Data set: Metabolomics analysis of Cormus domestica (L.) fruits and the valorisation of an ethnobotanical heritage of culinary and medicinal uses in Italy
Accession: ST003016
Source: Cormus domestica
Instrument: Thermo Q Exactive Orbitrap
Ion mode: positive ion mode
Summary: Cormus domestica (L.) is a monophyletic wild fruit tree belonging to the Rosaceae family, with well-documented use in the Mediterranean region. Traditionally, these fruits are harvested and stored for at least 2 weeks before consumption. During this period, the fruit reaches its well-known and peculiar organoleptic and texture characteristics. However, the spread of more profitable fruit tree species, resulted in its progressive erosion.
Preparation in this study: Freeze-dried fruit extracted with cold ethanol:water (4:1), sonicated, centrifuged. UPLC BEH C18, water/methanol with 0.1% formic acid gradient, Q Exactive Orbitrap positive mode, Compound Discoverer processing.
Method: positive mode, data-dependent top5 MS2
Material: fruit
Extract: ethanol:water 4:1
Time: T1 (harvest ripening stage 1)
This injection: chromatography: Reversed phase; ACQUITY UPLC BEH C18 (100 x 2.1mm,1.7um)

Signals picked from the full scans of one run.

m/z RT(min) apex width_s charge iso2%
217.0108 0.46 1.3e6 3 - -
122.0810 0.47 4.7e6 3 - -
288.1287 0.47 4.6e6 2 - -
387.1472 0.47 4.1e6 2 - -
286.1131 0.47 2.8e6 3 - -
88.0392 0.47 2.1e6 3 - -
487.1653 0.48 6.8e6 3 - -
310.1130 0.48 6.0e6 3 - -
252.1075 0.48 5.2e6 3 - -
385.1314 0.48 5.1e6 6 - -
84.0442 0.48 3.0e6 3 - -
243.1185 0.48 2.7e6 3 - -
102.0548 0.48 2.6e6 4 - -
194.1020 0.48 2.3e6 4 - -
296.0976 0.48 2.2e6 4 - -
458.1502 0.48 2.1e6 3 - -
74.0235 0.48 1.7e6 4 - -
423.0893 0.49 6.5e6 4 - -
134.0809 0.49 6.1e6 3 - -
181.0493 0.49 5.9e6 5 - -
236.1124 0.49 5.6e6 3 - -
164.0916 0.49 5.2e6 4 - -
169.0492 0.49 5.0e6 5 - -
193.0493 0.49 4.7e6 5 - -
286.0919 0.49 4.6e6 3 - -
291.1071 0.49 4.6e6 3 - -
161.0917 0.49 4.5e6 2 - -
282.1181 0.49 4.4e6 3 - -
187.0599 0.49 4.3e6 4 - -
176.0915 0.49 4.3e6 3 - -
649.2179 0.49 4.2e6 3 - -
430.1551 0.49 3.7e6 3 - -
295.1025 0.49 2.9e6 3 - -
261.0963 0.49 2.3e6 5 - -
235.0598 0.49 2.2e6 4 - -
228.0499 0.49 2.1e6 3 - -
308.1338 0.49 2.1e6 3 - -
135.0438 0.49 2.0e6 5 - -
91.4604 0.49 2.0e6 3 - -
327.1284 0.49 1.7e6 3 - -
277.0915 0.49 1.6e6 3 - -
195.0649 0.49 1.6e6 6 - -
177.0543 0.49 1.4e6 4 - -
273.0968 0.49 1.4e6 3 - -
231.0860 0.49 1.3e6 4 - -
370.1702 0.49 1.1e6 4 - -
335.0735 0.49 1.1e6 3 - -
187.1075 0.50 6.5e6 3 - -
186.0759 0.50 5.8e6 5 - -
219.1336 0.50 5.4e6 4 - -
194.1172 0.50 4.9e6 4 - -
246.1445 0.50 4.8e6 3 - -
173.0919 0.50 4.6e6 2 - -
151.0387 0.50 4.2e6 4 - -
290.1231 0.50 4.2e6 3 - -
220.1176 0.50 4.1e6 2 - -
217.1180 0.50 4.1e6 2 - -
158.0810 0.50 4.0e6 8 - -
123.0438 0.50 4.0e6 6 - -
233.1129 0.50 4.0e6 3 - -
192.0863 0.50 4.0e6 5 - -
137.0587 0.50 3.9e6 3 - -
144.1016 0.50 3.9e6 3 - -
219.0972 0.50 3.8e6 3 - -
114.0548 0.50 3.7e6 4 - -
220.0813 0.50 3.7e6 4 - -
216.0864 0.50 3.7e6 4 - -
277.1028 0.50 3.5e6 3 - -
153.0544 0.50 3.4e6 9 - -
337.0528 0.50 3.2e6 3 - -
190.1071 0.50 3.0e6 3 - -
153.0755 0.50 2.8e6 5 - -
70.0367 0.50 2.7e6 5 - -
178.0707 0.50 2.6e6 4 - -
280.1025 0.50 2.6e6 3 - -
192.1229 0.50 2.4e6 3 - -
238.0376 0.50 2.3e6 3 - -
224.1127 0.50 2.3e6 6 - -
235.0810 0.50 2.3e6 4 - -
189.0757 0.50 2.3e6 6 - -
178.1070 0.50 2.2e6 3 - -
232.1176 0.50 2.2e6 2 - -
171.0649 0.50 2.1e6 9 - -
225.0753 0.50 2.0e6 5 - -
201.0754 0.50 2.0e6 5 - -
230.1020 0.50 1.9e6 3 - -
249.0715 0.50 1.8e6 3 - -
264.0711 0.50 1.8e6 4 - -
142.0861 0.50 1.8e6 9 - -
105.0545 0.50 1.8e6 6 - -
263.0868 0.50 1.8e6 3 - -
168.0653 0.50 1.7e6 5 - -
337.1118 0.50 1.5e6 4 - -
219.0860 0.50 1.5e6 4 - -
207.0860 0.50 1.4e6 9 - -
384.1496 0.50 1.4e6 4 - -
275.1235 0.50 1.2e6 3 - -
343.1229 0.50 1.1e6 5 - -
215.1025 0.50 1.1e6 5 - -
107.0490 0.50 9.3e5 8 - -
175.1076 0.51 5.8e6 3 - -
261.0602 0.51 5.5e6 6 - -
256.1288 0.51 5.3e6 3 - -
189.1231 0.51 4.6e6 3 - -
172.0965 0.51 4.5e6 6 - -
152.0704 0.51 4.2e6 3 - -
71.0490 0.51 3.9e6 5 - -
131.0701 0.51 3.7e6 5 - -
178.1225 0.51 3.6e6 3 - -
223.0809 0.51 3.2e6 5 - -
262.1282 0.51 2.7e6 2 - -
75.0439 0.51 2.6e6 4 - -
504.1920 0.51 2.5e6 4 - -
135.0650 0.51 2.5e6 6 - -
173.0555 0.51 2.4e6 5 - -
84.0806 0.51 2.1e6 3 - -
126.0548 0.51 2.1e6 6 - -
243.0496 0.51 2.0e6 4 - -
173.0808 0.51 1.9e6 5 - -
197.1015 0.51 1.5e6 3 - -
225.0155 0.51 1.5e6 5 - -
305.0847 0.51 1.4e6 9 - -
208.0636 0.51 1.3e6 3 - -
243.0263 0.51 9.8e5 4 - -
527.1578 0.53 6.3e6 4 1 -
509.1472 0.53 6.1e6 5 - -
228.1439 0.53 5.3e6 4 - -
200.1125 0.53 5.0e6 5 - -
162.0758 0.53 4.2e6 8 - -
121.0646 0.53 4.1e6 3 - -
284.0987 0.53 3.6e6 3 - -
245.0764 0.53 3.4e6 3 - -
274.0918 0.53 3.1e6 2 - -
72.0806 0.53 2.6e6 9 - -
212.1125 0.53 2.4e6 8 - -
522.2023 0.53 2.4e6 3 - -
138.0912 0.53 2.4e6 2 - -
143.0700 0.53 2.2e6 5 - -
173.0444 0.53 2.1e6 6 - -
195.0859 0.53 2.0e6 4 - -
125.0595 0.53 1.8e6 7 - -
95.0490 0.53 1.4e6 6 - -
131.0102 0.53 1.4e6 4 - -
202.0707 0.53 1.3e6 9 - -
89.0596 0.53 1.1e6 55 - -
195.0051 0.53 1.0e6 5 - -
149.0806 0.53 9.8e5 3 - -
253.0916 0.53 8.6e5 8 - -
121.0282 0.53 7.5e5 5 - -
321.0790 0.54 4.5e6 6 - -
290.0750 0.54 4.0e6 5 - -
291.0835 0.54 2.8e6 3 - -
71.0126 0.54 2.2e6 7 - -
191.0547 0.54 2.2e6 9 - -
141.0180 0.54 2.0e6 13 - -
155.0701 0.54 1.3e6 8 - -
119.0337 0.54 1.1e6 16 - -
211.1439 0.54 1.1e6 367 - -
324.0134 0.54 1.1e6 3 - -
395.1156 0.54 1.1e6 4 - -
197.1283 0.54 9.0e5 546 - -
233.0627 0.55 6.7e6 5 - -
131.0337 0.55 3.1e6 12 - -
368.0034 0.55 2.0e6 6 - -
245.1283 0.55 1.9e6 11 - -
256.1388 0.55 1.4e6 4 - -
200.0553 0.55 1.1e6 5 - -
267.0546 0.55 1.0e6 5 - -
481.1160 0.55 9.7e5 4 - -
339.0500 0.55 9.2e5 5 - -
291.0474 0.55 7.6e5 5 - -
377.0053 0.55 7.5e5 5 - -
230.9900 0.56 4.3e6 13 - -
316.1236 0.56 2.4e6 8 - -
155.0337 0.56 2.1e6 13 - -
117.0228 0.56 1.9e6 6 - -
172.9845 0.56 1.9e6 5 - -
330.1391 0.56 1.3e6 4 - -
192.0501 0.56 1.2e6 7 - -
117.0181 0.56 1.1e6 5 - -
344.1547 0.56 8.1e5 3 - -
152.0550 0.57 6.4e6 4 1 -
135.0286 0.57 5.0e6 7 - -
238.0918 0.57 3.6e6 6 - -
244.0338 0.57 1.4e6 4 - -
240.1438 0.57 1.4e6 12 - -
335.0946 0.57 1.1e6 5 - -
99.0075 0.57 1.0e6 5 - -
446.9880 0.57 7.4e5 3 - -
231.0263 0.57 5.6e5 5 - -
240.1076 0.57 5.3e5 7 - -
226.0918 0.57 5.3e5 5 - -
321.9616 0.59 5.1e6 4 - -
154.0021 0.59 4.1e6 5 - -
322.9698 0.59 3.2e6 5 - -
293.0083 0.59 2.8e6 5 - -
306.9971 0.59 2.2e6 5 - -
177.0230 0.59 1.8e6 5 - -
324.9697 0.59 1.7e6 4 - -
379.9670 0.59 1.7e6 5 - -
330.9636 0.59 1.7e6 4 - -
277.9718 0.59 1.6e6 5 - -
312.9667 0.59 1.6e6 4 - -
291.0195 0.59 1.6e6 4 - -
221.0127 0.59 1.5e6 3 - -
173.0449 0.59 1.2e6 12 - -
332.9603 0.59 9.6e5 3 - -
176.1280 0.59 9.5e5 15 - -
300.1288 0.59 8.6e5 3 - -
329.9641 0.59 7.7e5 4 - -
344.9929 0.59 7.1e5 4 - -
273.0365 0.59 5.5e5 4 - -
238.1283 0.60 2.8e6 5 - -
183.0048 0.60 1.6e6 5 - -
234.9534 0.60 1.1e6 5 - -
245.0630 0.60 1.1e6 8 - -
369.0115 0.60 1.0e6 6 - -
231.0473 0.60 9.8e5 8 - -
380.9750 0.60 6.8e5 5 - -
242.9476 0.60 6.5e5 4 - -
351.0134 0.60 5.7e5 5 - -
197.0054 0.60 5.4e5 4 - -
241.9480 0.60 4.9e5 3 - -
218.9811 0.61 1.7e6 5 - -
233.9456 0.61 1.0e6 4 - -
497.1472 0.61 7.1e5 5 - -
372.1134 0.61 6.8e5 8 - -
203.0035 0.61 6.5e5 5 - -
152.0472 0.63 1.6e6 24 - -
291.1050 0.63 1.4e6 5 - -
283.2631 0.63 1.2e6 135 - -
255.2317 0.63 1.2e6 155 - -
201.0367 0.63 9.7e5 26 - -
271.2630 0.63 7.6e5 125 - -
127.0439 0.63 7.2e5 16 - -
257.2473 0.63 6.1e5 119 - -
86.0963 0.63 5.3e5 6 - -
377.0688 0.64 1.1e6 8 - -
287.0737 0.64 7.9e5 5 - -
224.1279 0.64 6.1e5 25 - -
236.9978 0.64 5.9e5 9 - -
162.1123 0.64 5.9e5 9 - -
114.0266 0.64 5.3e5 12 - -
123.0473 0.65 3.0e6 10 - -
105.0368 0.65 7.1e5 8 - -
145.0294 0.65 5.9e5 4 - -
187.0236 0.66 1.3e6 5 - -
231.0968 0.66 5.5e5 6 - -
321.1156 0.66 5.5e5 4 - -
169.0131 0.68 3.4e6 6 - -
242.9900 0.68 1.3e6 5 - -
121.0316 0.68 5.2e5 10 - -
241.1545 0.69 6.6e6 12 1 -
157.0131 0.69 5.4e6 6 1 -
247.1287 0.69 2.9e6 5 - -
437.9725 0.69 2.6e6 5 1 -
121.0395 0.69 2.5e6 6 - -
256.1290 0.69 2.4e6 7 - -
212.0075 0.69 2.1e6 5 - -
171.0288 0.69 1.8e6 7 - -
409.0191 0.69 1.2e6 5 - -
206.0258 0.69 1.0e6 10 - -
308.0212 0.69 9.7e5 4 - -
292.9593 0.69 8.8e5 7 - -
302.0394 0.69 8.0e5 7 - -
212.1390 0.69 7.7e5 6 - -
349.1104 0.69 7.7e5 14 - -
427.0166 0.69 7.5e5 12 - -
189.0392 0.69 6.0e5 12 - -
261.0090 0.69 5.1e5 7 - -
300.9531 0.69 5.1e5 6 - -
407.0430 0.70 5.7e6 5 1 -
273.0216 0.70 4.6e6 6 1 -
286.0921 0.70 2.3e6 7 1 -
189.1232 0.70 2.3e6 5 - -
275.0736 0.70 2.1e6 6 - -
175.1076 0.70 1.8e6 6 - -
291.9511 0.70 1.7e6 8 - -
332.1338 0.70 1.5e6 6 - -
276.9866 0.70 1.2e6 8 - -
228.0839 0.70 1.1e6 7 - -
423.1107 0.70 1.0e6 7 - -
260.1605 0.70 9.2e5 8 - -
262.9978 0.70 6.9e5 6 - -
303.0686 0.70 6.0e5 6 - -
317.0842 0.70 5.8e5 12 - -
305.9669 0.70 5.5e5 5 - -
353.0841 0.70 5.4e5 6 - -
182.0811 0.72 6.4e6 20 - -
319.0999 0.72 2.7e6 6 1 -
268.0663 0.72 2.2e6 7 - -
302.0868 0.72 1.4e6 6 - -
254.1597 0.72 1.4e6 13 - -
136.0756 0.72 1.0e6 20 - -
270.1546 0.72 9.5e5 6 - -
225.0966 0.72 7.2e5 12 - -
163.0180 0.72 6.3e5 7 - -
176.0552 0.72 5.2e5 7 - -
284.1703 0.72 5.0e5 12 - -
204.1341 0.73 6.6e5 8 - -
390.1370 0.73 6.4e5 7 - -
314.1444 0.73 5.2e5 7 - -
139.0752 0.74 9.1e5 18 - -
210.0371 0.76 3.3e6 5 - -
188.0552 0.76 2.5e6 12 - -
170.0446 0.76 1.7e6 12 - -
338.1808 0.76 1.5e6 15 - -
177.9921 0.76 9.5e5 9 - -
142.0498 0.76 7.3e5 14 - -
187.0441 0.76 5.0e5 6 - -
265.0230 0.77 1.6e6 114 - -
130.9650 0.77 6.2e5 11 - -
282.9958 0.77 5.6e5 108 - -
383.1158 0.77 5.2e5 16 - -
113.0595 0.78 2.0e6 5 - -
139.0388 0.78 1.8e6 27 - -
157.0495 0.78 9.6e5 13 - -
200.0441 0.78 7.2e5 13 - -
288.9894 0.78 6.5e5 112 - -
249.0454 0.78 6.2e5 83 - -
267.0587 0.78 6.1e5 6 - -
243.0474 0.78 5.0e5 14 - -
261.0944 0.81 3.2e6 10 1 -
247.0786 0.82 3.9e6 13 1 -
247.0578 0.82 7.1e5 8 - -
180.0630 0.85 9.2e5 7 - -
180.1017 0.88 5.1e6 7 1 -
138.0912 0.88 1.1e6 17 - -
108.0807 0.88 5.6e5 12 - -
130.9650 0.90 7.1e5 6 - -
257.0630 0.92 9.2e5 7 - -
166.0709 0.93 2.9e6 7 - -
152.0705 0.93 2.9e6 10 - -
149.0443 0.93 2.8e6 13 - -
232.9967 0.93 1.3e6 6 - -
233.1494 0.93 1.2e6 17 - -
169.0130 0.93 1.1e6 7 - -
248.9692 0.93 1.0e6 10 - -
279.9876 0.93 7.4e5 101 - -
184.0309 0.93 6.5e5 10 - -
268.1039 0.93 6.5e5 7 - -
193.0082 0.93 6.0e5 7 - -
247.9612 0.94 7.3e5 13 - -
254.1596 0.95 2.4e6 14 - -
301.0893 0.97 1.5e6 20 - -
168.0878 1.02 1.4e6 6 - -
86.0963 1.05 5.1e6 9 1 -
124.0392 1.05 2.1e6 18 - -
284.0988 1.05 2.0e6 6 1 -
152.0565 1.05 9.5e5 7 - -
355.1023 1.07 6.0e5 8 - -
439.1785 1.07 5.8e5 10 - -
293.0543 1.09 1.0e6 13 - -
261.1444 1.09 9.1e5 18 - -
247.0577 1.10 1.2e6 13 - -
309.0269 1.10 9.3e5 13 - -
308.0188 1.10 6.7e5 13 - -
140.0341 1.10 5.5e5 11 - -
115.0389 1.11 6.2e6 86 - -
214.0595 1.11 5.4e5 13 - -
131.0702 1.13 3.4e6 11 1 6
120.9807 1.13 1.5e6 27 - -
331.0788 1.13 7.7e5 10 - -
293.1230 1.13 7.2e5 7 - -
113.1072 1.13 5.9e5 12 - -
144.1018 1.14 1.4e6 9 - -
124.0756 1.14 1.1e6 21 - -
191.0913 1.14 1.0e6 12 - -
294.1546 1.15 1.5e6 13 1 -
152.0705 1.17 3.4e6 10 1 -
120.9807 1.19 1.8e6 5 - -
280.9955 1.21 1.3e6 107 - -
203.1389 1.25 1.5e6 6 - -
153.0545 1.29 7.0e5 30 - -
202.1072 1.30 1.5e6 18 - -
320.1339 1.30 1.4e6 23 - -
169.0469 1.31 3.6e6 12 - -
291.0840 1.31 6.4e5 11 - -
189.1233 1.33 1.6e6 8 1 -
141.9585 1.36 4.6e6 92 - -
206.0446 1.36 2.1e6 131 - -
159.9690 1.36 1.9e6 126 - -
113.9636 1.36 1.7e6 123 - -
143.9589 1.36 1.2e6 126 - -
121.9661 1.36 1.2e6 126 - -
167.9633 1.36 8.3e5 125 - -
182.0289 1.36 8.1e5 124 - -
123.9643 1.36 5.5e5 124 - -
167.9714 1.38 8.3e5 114 - -
215.0884 1.38 5.3e5 14 - -
173.0782 1.39 1.8e6 18 - -
122.9738 1.39 7.5e5 126 - -
273.0580 1.39 5.9e5 18 - -
383.1159 1.39 5.3e5 61 - -
144.0476 1.39 5.0e5 9 - -
187.0079 1.41 1.0e6 134 - -
196.1543 1.41 6.0e5 20 - -
151.0964 1.42 6.7e5 39 - -
263.0761 1.42 5.4e5 21 - -
159.1127 1.44 9.0e5 20 - -
